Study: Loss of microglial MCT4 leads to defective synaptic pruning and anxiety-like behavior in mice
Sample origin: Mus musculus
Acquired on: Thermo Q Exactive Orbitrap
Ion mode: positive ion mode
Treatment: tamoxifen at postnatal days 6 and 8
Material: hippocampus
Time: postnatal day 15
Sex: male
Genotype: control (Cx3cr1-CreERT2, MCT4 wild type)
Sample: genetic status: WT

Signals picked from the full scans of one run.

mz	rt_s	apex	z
141.964	3	4.0e4	-
88.953	3	3.2e4	-
119.014	3	3.7e4	-
109.065	3	2.8e4	-
382.837	4	3.5e4	-
235.960	4	3.3e4	-
168.010	4	3.2e4	-
98.509	4	1.3e5	-
141.953	4	5.2e4	-
195.122	4	2.5e4	-
133.975	4	7.9e4	-
296.971	4	3.1e4	-
141.964	5	4.1e4	-
227.128	5	2.7e4	-
112.520	5	4.7e4	-
110.009	5	3.4e4	-
153.128	5	3.1e4	-
83.086	5	2.4e4	-
133.975	6	8.2e4	-
155.000	6	4.7e4	-
83.064	6	3.2e4	-
286.855	6	3.0e4	-
259.894	6	2.9e4	-
90.529	6	9.9e4	-
111.023	6	5.7e4	-
250.147	6	2.6e4	-
109.516	6	2.9e4	-
74.975	6	2.5e4	-
183.982	7	4.0e4	-
85.028	7	2.7e4	-
113.960	7	1.2e5	-
199.133	7	3.2e4	-
197.154	8	2.5e4	-
133.975	8	1.0e5	-
112.520	8	4.8e4	-
181.123	8	4.2e4	-
231.971	8	2.9e4	-
100.030	8	2.9e4	-
161.974	8	2.8e4	-
211.169	8	2.7e4	-
111.023	8	7.7e4	-
107.950	8	4.0e4	-
94.521	8	3.6e4	-
129.091	8	3.4e4	-
124.041	8	2.8e4	-
139.999	8	2.7e4	-
68.993	9	3.5e5	-
104.532	9	5.1e4	-
131.979	9	5.0e4	-
112.510	9	4.4e4	-
106.029	9	4.2e4	-
196.040	9	3.9e4	-
260.924	9	3.7e4	-
212.001	9	3.7e4	-
87.055	9	3.6e4	-
120.015	9	3.6e4	-
181.084	9	3.3e4	-
136.076	9	3.2e4	-
215.016	9	3.2e4	-
288.891	9	3.2e4	-
199.076	9	3.1e4	-
138.055	9	2.9e4	-
323.888	9	2.7e4	-
225.132	9	2.6e4	-
99.516	9	3.9e4	-
132.531	9	3.6e4	-
132.066	9	3.2e4	-
157.029	9	3.5e4	-
127.087	9	2.6e4	-
140.952	10	3.5e4	-
172.953	10	2.5e4	-
154.999	10	5.0e4	-
131.979	10	4.4e4	-
391.284	10	3.9e4	-
133.927	10	3.5e4	-
296.971	10	3.4e4	-
190.979	10	3.1e4	-
188.979	10	3.1e4	-
183.986	10	1.2e5	-
232.928	10	4.0e4	-
153.128	10	3.9e4	-
226.016	10	3.6e4	-
142.967	10	3.4e4	-
78.500	10	3.3e4	-
112.956	10	3.1e4	-
165.091	11	2.5e4	-
169.998	11	4.0e4	-
182.996	11	3.9e4	-
169.008	11	3.1e4	-
153.033	11	2.9e4	-
166.991	11	2.8e4	-
89.506	11	1.6e5	-
90.524	11	8.7e4	-
109.065	11	3.3e4	-
109.516	11	2.8e4	-
121.101	12	3.6e4	-
171.138	12	2.5e4	-
110.016	12	1.7e5	-
98.509	12	1.3e5	-
275.960	12	4.5e4	-
116.524	12	3.8e4	-
225.996	12	2.9e4	-
68.993	13	3.4e5	-
113.960	13	1.4e5	-
131.082	13	4.3e4	-
173.117	13	3.9e4	-
124.087	13	3.5e4	-
247.965	13	3.3e4	-
132.066	13	3.1e4	-
85.028	13	2.8e4	-
200.991	13	2.8e4	-
110.030	13	2.5e4	-
87.092	13	6.4e4	-
112.520	13	5.6e4	-
184.485	13	3.6e4	-
183.138	13	3.4e4	-
100.039	13	3.4e4	-
125.972	13	3.1e4	-
167.982	13	2.8e4	-
329.918	13	2.6e4	-
111.023	14	6.4e4	-
125.003	14	3.6e4	-
110.016	14	1.7e5	-
137.000	14	4.5e4	-
122.097	14	3.8e4	-
112.510	14	3.6e4	-
236.957	14	3.5e4	-
120.015	14	3.4e4	-
88.953	14	3.3e4	-
140.991	14	3.2e4	-
157.123	14	3.1e4	-
249.970	14	3.0e4	-
201.973	14	3.0e4	-
164.067	14	3.0e4	-
275.938	14	2.6e4	-
72.937	14	2.7e5	-
133.975	14	9.5e4	-
183.982	14	5.4e4	-
213.185	14	2.9e4	-
128.046	14	2.6e4	-
269.247	14	2.5e4	-
78.500	15	4.2e4	-
110.009	15	3.8e4	-
195.121	15	2.5e4	-
109.516	15	3.6e4	-
145.990	15	3.3e4	-
117.935	15	2.8e4	-
112.520	15	4.6e4	-
126.028	15	3.2e4	-
67.510	15	2.7e4	-
67.996	16	2.8e4	-
129.091	16	3.4e4	-
83.039	16	3.1e4	-
87.055	16	3.1e4	-
220.891	16	3.0e4	-
143.107	16	3.0e4	-
124.087	16	2.8e4	-
154.942	16	2.7e4	-
323.888	17	3.7e4	-
97.534	17	3.6e4	-
91.528	17	3.4e4	-
89.002	17	3.3e4	-
121.101	17	3.6e4	-
104.532	17	3.5e4	-
127.112	17	3.3e4	-
151.983	18	3.3e4	-
171.138	18	2.6e4	-
90.020	18	2.6e4	-
121.027	18	2.5e4	-
112.520	18	5.5e4	-
131.979	18	4.1e4	-
227.128	18	4.1e4	-
199.169	18	3.4e4	-
199.076	18	3.2e4	-
133.927	18	3.1e4	-
371.036	18	2.7e4	-
110.017	18	1.5e5	-
182.977	18	1.0e5	-
154.999	18	6.6e4	-
168.010	18	4.7e4	-
149.024	18	4.1e4	-
132.066	18	4.0e4	-
240.032	18	3.9e4	-
111.537	18	3.5e4	-
130.050	18	3.2e4	-
211.169	18	3.1e4	-
72.045	18	3.0e4	-
113.036	19	5.7e4	-
184.990	19	5.2e4	-
127.972	19	3.8e4	-
249.970	19	3.7e4	-
97.029	19	3.7e4	-
123.965	19	3.5e4	-
144.066	19	3.5e4	-
132.531	19	3.2e4	-
133.979	19	3.2e4	-
215.016	19	3.1e4	-
185.154	19	3.1e4	-
213.185	19	2.6e4	-
138.055	19	2.5e4	-
